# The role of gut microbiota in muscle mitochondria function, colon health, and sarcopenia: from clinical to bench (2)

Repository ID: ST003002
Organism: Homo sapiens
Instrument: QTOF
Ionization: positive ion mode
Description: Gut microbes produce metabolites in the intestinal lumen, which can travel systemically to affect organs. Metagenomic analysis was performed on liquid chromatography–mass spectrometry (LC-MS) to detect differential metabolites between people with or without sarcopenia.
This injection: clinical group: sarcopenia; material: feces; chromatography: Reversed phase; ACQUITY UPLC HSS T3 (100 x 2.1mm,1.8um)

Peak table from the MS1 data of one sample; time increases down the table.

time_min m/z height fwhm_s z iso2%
3.04 191.107 4.9e2 23 - -
3.04 305.046 3.8e2 2 - -
3.04 179.054 3.6e2 2 - -
3.04 83.050 2.9e2 5 - -
3.06 402.232 6.1e2 2 - -
3.06 107.086 4.2e2 34 - -
3.07 203.032 7.3e2 3 - -
3.07 407.188 6.5e2 2 - -
3.08 187.027 6.6e2 3 - -
3.08 168.033 6.3e2 3 - -
3.08 201.992 6.1e2 3 - -
3.08 209.009 5.8e2 3 - -
3.08 243.018 5.5e2 3 - -
3.08 402.155 4.1e2 3 - -
3.09 284.995 5.1e2 3 - -
3.10 279.169 8.0e2 3 - -
3.10 74.932 4.1e2 9 - -
3.10 191.022 3.8e2 9 - -
3.11 311.146 3.4e2 17 - -
3.11 136.924 3.3e2 12 - -
3.12 235.095 3.5e2 6 - -
3.12 297.130 3.4e2 5 - -
3.13 169.122 6.1e2 26 - -
3.13 137.096 5.6e2 22 - -
3.13 160.076 5.1e2 4 - -
3.13 272.937 3.4e2 4 - -
3.13 174.964 3.3e2 7 - -
3.14 195.101 9.5e2 16 - -
3.14 219.113 8.3e2 2 - -
3.14 107.049 4.3e2 22 - -
3.14 289.939 4.1e2 17 - -
3.14 383.232 3.8e2 2 - -
3.14 193.973 2.5e2 3 - -
3.15 113.060 7.3e2 13 - -
3.15 221.080 6.9e2 5 - -
3.15 107.967 4.6e2 101 - -
3.15 126.022 3.7e2 5 - -
3.15 83.050 3.6e2 10 - -
3.15 259.939 3.0e2 4 - -
3.16 72.081 3.4e2 12 - -
3.16 86.061 3.1e2 7 - -
3.16 244.096 7.0e2 2 - -
3.16 85.029 4.3e2 25 - -
3.18 81.070 7.5e2 70 - -
3.19 277.104 5.7e2 2 - -
3.19 307.115 3.2e2 11 - -
3.20 215.126 7.1e2 11 - -
3.20 340.259 5.1e2 5 - -
3.20 135.081 3.3e2 9 - -
3.20 125.059 3.3e2 9 - -
3.21 125.096 3.6e2 14 - -
3.21 243.115 5.9e2 2 - -
3.21 97.065 4.9e2 75 - -
3.21 279.169 4.7e2 5 - -
3.21 235.095 3.2e2 5 - -
3.22 249.110 6.0e2 16 - -
3.22 111.080 4.8e2 40 - -
3.23 241.099 8.3e2 6 - -
3.23 269.137 7.8e2 22 - -
3.23 253.143 6.1e2 15 - -
3.23 446.258 5.6e2 2 - -
3.23 267.159 3.1e2 3 - -
3.23 221.117 3.0e2 5 - -
3.23 227.090 2.9e2 2 - -
3.24 283.114 4.5e2 7 - -
3.24 149.096 4.3e2 23 - -
3.24 371.196 2.9e2 2 - -
3.25 309.167 8.4e2 2 - -
3.25 239.089 5.4e2 31 - -
3.25 111.044 5.3e2 38 - -
3.25 279.123 4.4e2 3 - -
3.25 385.152 3.6e2 2 - -
3.25 89.060 2.9e2 3 - -
3.26 123.081 5.1e2 15 - -
3.26 179.107 4.1e2 29 - -
3.26 181.122 3.2e2 6 - -
3.26 281.136 4.9e2 11 - -
3.26 229.144 3.3e2 3 - -
3.27 193.122 9.5e2 3 - -
3.27 258.206 7.0e2 2 - -
3.27 241.143 5.4e2 7 - -
3.27 223.133 4.6e2 7 - -
3.27 136.923 3.6e2 11 - -
3.28 251.126 9.2e2 3 - -
3.28 303.121 3.7e2 2 - -
3.28 287.146 3.6e2 2 - -
3.29 282.190 8.9e2 3 - -
3.29 271.117 4.9e2 3 - -
3.30 137.060 5.0e2 15 - -
3.32 273.136 3.7e2 4 - -
3.33 191.022 3.3e2 5 - -
3.36 279.169 7.7e2 4 - -
3.36 224.092 7.3e2 3 - -
3.36 164.071 6.9e2 2 - -
3.37 246.073 5.1e2 2 - -
3.38 346.212 7.8e2 4 - -
3.38 459.279 6.1e2 2 - -
3.40 74.932 3.2e2 6 - -
3.41 213.044 5.5e2 2 - -
3.41 115.075 4.4e2 3 - -
3.42 113.964 2.5e2 2 - -
3.44 81.033 4.2e2 5 - -
3.45 191.022 3.3e2 7 - -
3.46 232.154 8.4e2 3 - -
3.46 293.099 6.7e2 2 - -
3.46 254.136 5.6e2 2 - -
3.46 125.096 4.3e2 2 - -
3.46 184.097 3.8e2 2 - -
3.46 137.060 3.5e2 7 - -
3.46 214.144 2.8e2 2 - -
3.47 195.101 4.3e2 40 - -
3.47 259.939 3.6e2 15 - -
3.48 211.095 3.9e2 22 - -
3.48 171.101 3.4e2 3 - -
3.48 240.987 2.9e2 2 - -
3.48 107.049 2.5e2 2 - -
3.49 341.099 7.2e2 3 - -
3.49 301.106 5.4e2 3 - -
3.50 362.196 4.7e2 2 - -
3.50 199.095 2.9e2 3 - -
3.51 470.227 4.9e2 2 - -
3.51 541.261 7.4e2 2 - -
3.51 283.095 5.5e2 6 - -
3.51 245.186 4.7e2 3 - -
3.52 106.505 9.4e2 2 - -
3.52 236.029 7.5e2 2 - -
3.52 210.112 6.6e2 2 - -
3.52 271.039 6.1e2 2 - -
3.52 170.117 5.6e2 3 - -
3.52 239.089 5.1e2 5 - -
3.52 77.039 4.2e2 9 - -
3.52 323.147 4.1e2 7 - -
3.52 193.973 2.8e2 4 - -
3.53 283.152 7.0e2 21 - -
3.53 245.138 5.9e2 2 - -
3.53 163.112 5.8e2 5 - -
3.53 283.115 5.7e2 15 - -
3.53 132.045 5.3e2 2 - -
3.53 304.998 5.0e2 2 - -
3.53 309.131 3.8e2 33 - -
3.53 149.096 3.5e2 6 - -
3.53 139.075 3.3e2 5 - -
3.54 404.181 9.6e2 6 - -
3.55 153.091 4.6e2 50 - -
3.56 135.117 7.2e2 3 - -
3.56 345.141 4.8e2 2 - -
3.56 251.126 8.7e2 14 - -
3.56 193.122 8.0e2 4 - -
3.56 169.122 6.5e2 20 - -
3.56 195.137 5.7e2 2 - -
3.56 151.075 5.7e2 41 - -
3.56 165.129 4.6e2 28 - -
3.56 243.119 4.4e2 5 - -
3.56 133.102 4.1e2 3 - -
3.57 199.132 8.5e2 4 - -
3.57 93.070 5.3e2 53 - -
3.57 213.148 4.5e2 3 - -
3.57 169.086 4.0e2 22 - -
3.57 321.131 3.2e2 10 - -
3.57 280.121 2.6e2 3 - -
3.57 208.099 2.5e2 3 - -
3.58 199.028 6.5e2 2 - -
3.58 205.045 5.2e2 2 - -
3.58 402.269 3.9e2 2 - -
3.58 232.003 3.6e2 7 - -
3.59 213.112 3.8e2 16 - -
3.59 105.070 3.6e2 2 - -
3.59 461.228 3.4e2 2 - -
3.59 85.029 3.3e2 6 - -
3.60 253.105 4.3e2 37 - -
3.60 331.128 4.0e2 2 - -
3.60 71.953 3.7e2 28 - -
3.60 236.149 3.2e2 9 - -
3.60 257.138 3.1e2 8 - -
3.60 131.930 2.5e2 7 - -
3.61 402.154 8.9e2 4 - -
3.61 141.091 5.3e2 39 - -
3.61 111.080 3.5e2 5 - -
3.61 109.065 6.8e2 35 - -
3.61 453.343 6.0e2 3 - -
3.61 83.050 2.5e2 4 - -
3.62 125.059 3.2e2 4 - -
3.63 95.049 8.0e2 39 - -
3.64 123.044 3.6e2 3 - -
3.64 167.069 3.4e2 2 - -
3.64 72.081 2.7e2 9 - -
3.65 207.100 9.2e2 36 - -
3.65 229.047 4.1e2 2 - -
3.65 289.939 2.5e2 7 - -
3.65 181.085 2.4e2 7 - -
3.66 156.102 5.4e2 2 - -
3.66 171.101 3.6e2 6 - -
3.66 274.164 3.3e2 17 - -
3.66 149.060 3.0e2 2 - -
3.67 125.096 7.5e2 6 - -
3.67 188.128 6.9e2 2 - -
3.67 323.159 6.7e2 2 - -
3.67 182.082 5.9e2 3 - -
3.67 314.138 4.5e2 2 - -
3.68 113.060 7.7e2 55 - -
3.68 345.142 6.7e2 3 - -
3.68 332.149 5.1e2 4 - -
3.68 312.123 4.4e2 2 - -
3.68 330.133 4.0e2 4 - -
3.69 155.070 3.5e2 3 - -
3.69 240.987 3.2e2 11 - -
3.70 179.107 9.2e2 24 - -
3.70 80.948 3.0e2 12 - -
3.70 229.143 2.9e2 10 - -
3.70 243.122 5.4e2 4 - -
3.70 404.181 5.0e2 6 - -
3.70 125.059 2.6e2 3 - -
3.71 355.201 9.1e2 3 - -
3.71 151.112 5.9e2 31 - -
3.71 337.165 3.4e2 3 - -
3.71 347.203 3.3e2 4 - -
3.71 119.085 3.2e2 4 - -
3.72 69.994 3.2e2 8 - -
3.73 79.055 5.5e2 50 - -
3.73 133.102 5.0e2 13 - -
3.73 446.295 4.1e2 2 - -
3.73 193.096 3.9e2 2 - -
3.74 83.050 3.6e2 12 - -
3.74 402.157 3.6e2 3 - -
3.74 74.932 2.9e2 16 - -
3.75 299.110 5.6e2 2 - -
3.75 126.999 2.3e2 5 - -
3.75 205.122 5.2e2 44 - -
3.75 139.075 3.5e2 14 - -
3.75 137.060 3.3e2 14 - -
3.75 107.070 3.0e2 8 - -
3.76 311.147 3.6e2 24 - -
3.76 77.039 3.5e2 5 - -
3.76 339.178 2.9e2 3 - -
3.76 262.164 2.8e2 9 - -
3.78 155.107 9.0e2 18 - -
3.78 251.175 8.7e2 4 - -
3.78 223.094 7.8e2 39 - -
3.78 304.174 3.3e2 2 - -
3.79 338.967 6.4e2 25 - -
3.79 226.146 3.8e2 2 - -
3.80 172.134 7.8e2 14 - -
3.80 127.075 5.9e2 58 - -
3.80 266.138 4.8e2 3 - -
3.80 199.095 4.1e2 14 - -
3.80 127.112 3.9e2 2 - -
3.80 350.232 6.3e2 4 - -
3.80 194.115 4.5e2 11 - -
3.80 259.939 3.5e2 13 - -
3.80 335.146 2.6e2 5 - -
3.82 657.364 5.7e2 2 - -
3.82 230.079 5.2e2 2 - -
3.82 149.096 3.9e2 18 - -
3.83 303.170 7.4e2 6 - -
3.83 267.158 4.5e2 35 - -
3.84 169.085 3.6e2 3 - -
3.84 125.059 3.1e2 6 - -
3.84 85.029 2.7e2 2 - -
3.85 109.101 6.9e2 17 - -
3.85 201.110 3.4e2 11 - -
3.85 240.987 3.0e2 7 - -
3.85 99.081 2.7e2 4 - -
3.85 490.320 4.7e2 2 - -
3.85 81.033 4.3e2 45 - -
3.85 125.025 2.7e2 3 - -
3.85 190.086 2.6e2 2 - -
3.86 174.091 4.9e2 2 - -
3.86 107.967 4.6e2 29 - -
3.86 111.080 3.5e2 14 - -
3.86 215.127 3.5e2 25 - -
3.87 262.981 5.8e2 26 - -
3.87 263.125 5.7e2 38 - -
3.88 291.124 9.1e2 3 - -
3.88 85.065 5.7e2 52 - -
3.88 70.981 3.7e2 6 - -
3.89 347.076 4.6e2 7 - -
3.89 155.070 2.5e2 4 - -
3.90 323.146 3.5e2 13 - -
3.90 69.994 3.5e2 5 - -
3.90 107.086 7.8e2 9 - -
3.90 243.121 3.3e2 5 - -
3.90 139.111 3.0e2 14 - -
3.91 123.081 5.8e2 49 - -
3.91 701.390 4.2e2 2 - -
3.91 211.095 3.1e2 9 - -
3.92 71.050 4.9e2 41 - -
3.92 97.065 4.6e2 46 - -
3.92 107.049 3.4e2 9 - -
3.92 119.085 3.3e2 5 - -
3.92 89.060 3.2e2 16 - -
3.92 257.138 3.0e2 3 - -
3.92 276.180 2.3e2 4 - -
3.93 426.152 6.8e2 4 - -
3.93 269.137 4.8e2 23 - -
3.93 255.121 4.1e2 39 - -
3.93 137.097 4.0e2 36 - -
3.93 121.101 3.9e2 23 - -
3.93 331.115 3.5e2 4 - -
3.93 149.060 3.2e2 4 - -
3.94 205.017 9.5e2 3 - -
3.94 99.044 9.4e2 47 - -
3.94 211.033 5.6e2 2 - -
3.94 265.038 3.8e2 3 - -
3.95 325.174 5.8e2 2 - -
3.95 100.076 4.4e2 32 - -
3.95 163.112 4.2e2 40 - -
3.95 137.060 3.7e2 11 - -
3.95 70.981 2.3e2 2 - -
3.96 113.096 5.5e2 14 - -
3.97 95.085 7.2e2 27 - -
3.97 297.168 6.9e2 29 - -
3.97 534.348 4.9e2 2 - -
3.97 386.159 4.3e2 6 - -
3.99 285.130 3.4e2 6 - -
4.00 81.070 9.4e2 46 - -
4.00 740.461 7.2e2 3 - -
4.00 367.115 5.8e2 4 - -
4.00 257.174 3.8e2 10 - -
4.00 155.070 2.4e2 5 - -
4.00 210.113 4.1e2 6 - -
4.00 164.070 4.1e2 2 - -
4.00 67.054 3.9e2 19 - -
4.00 130.159 3.9e2 33 - -
4.01 281.174 6.7e2 44 - -
4.01 369.131 6.5e2 3 - -
4.01 278.036 4.9e2 4 - -
4.01 196.032 4.4e2 3 - -
4.01 416.169 4.3e2 2 - -
4.01 274.165 3.4e2 8 - -
4.01 309.130 3.3e2 8 - -
4.01 256.054 2.8e2 2 - -
4.02 300.123 7.8e2 3 - -
4.02 321.167 4.8e2 58 - -
4.02 271.153 3.6e2 9 - -
4.03 297.131 5.4e2 42 - -
4.03 322.104 5.2e2 3 - -
4.03 288.180 3.8e2 4 - -
4.03 207.138 3.1e2 8 - -
4.04 319.154 3.3e2 5 - -
4.04 323.146 2.9e2 4 - -
4.05 292.155 5.4e2 2 - -
4.05 343.117 6.9e2 3 - -
4.05 221.081 6.6e2 2 - -
4.05 399.083 5.9e2 2 - -
4.05 413.120 5.7e2 2 - -
4.05 339.178 4.5e2 32 - -
4.05 382.213 2.7e2 2 - -
4.06 324.123 9.2e2 3 - -
4.06 340.118 7.5e2 2 - -
4.06 400.138 6.3e2 3 - -
4.06 398.123 6.1e2 3 - -
4.06 360.144 5.9e2 2 - -
4.06 784.487 5.5e2 2 - -
4.06 361.121 5.3e2 3 - -
4.06 578.372 4.8e2 2 - -
4.06 364.115 3.1e2 2 - -
4.06 381.093 3.0e2 3 - -
4.07 134.060 5.3e2 4 - -
4.07 77.039 4.3e2 20 - -
4.07 285.054 4.2e2 3 - -
4.07 294.134 3.6e2 2 - -
4.07 299.147 3.6e2 22 - -
4.07 401.263 3.3e2 2 - -
4.07 367.127 3.0e2 2 - -
4.08 206.081 9.5e2 3 - -
4.08 333.124 7.7e2 2 - -
4.08 291.113 7.6e2 3 - -
4.08 275.118 7.0e2 4 - -
4.08 91.055 6.6e2 30 - -
4.08 208.060 5.7e2 5 - -
4.08 158.060 4.4e2 3 - -
4.08 162.055 4.1e2 3 - -
4.08 198.022 3.5e2 2 - -
4.08 292.118 2.8e2 2 - -
4.09 392.199 4.7e2 4 - -
4.09 118.066 4.6e2 3 - -
4.09 307.109 4.4e2 3 - -
4.09 351.135 3.0e2 2 - -
4.10 169.122 2.9e2 4 - -
4.10 607.311 4.8e2 7 - -
4.10 258.170 2.8e2 4 - -
4.12 288.179 3.6e2 9 - -
4.12 314.196 3.0e2 11 - -
4.13 109.101 6.2e2 4 - -
4.13 164.071 5.8e2 5 - -
4.13 425.753 5.4e2 2 - -
4.13 246.065 4.5e2 2 - -
4.13 219.138 3.5e2 13 - -
4.14 253.143 9.0e2 39 - -
4.14 828.512 4.3e2 2 - -
4.14 423.275 4.2e2 2 - -
4.14 107.049 3.4e2 10 - -
4.14 111.044 3.0e2 7 - -
4.15 182.081 8.8e2 5 - -
4.15 121.101 3.0e2 10 - -
4.15 285.130 2.9e2 3 - -
4.15 402.154 7.1e2 5 - -
4.15 309.167 3.5e2 12 - -
4.15 215.127 2.7e2 5 - -
4.16 279.158 6.6e2 53 - -
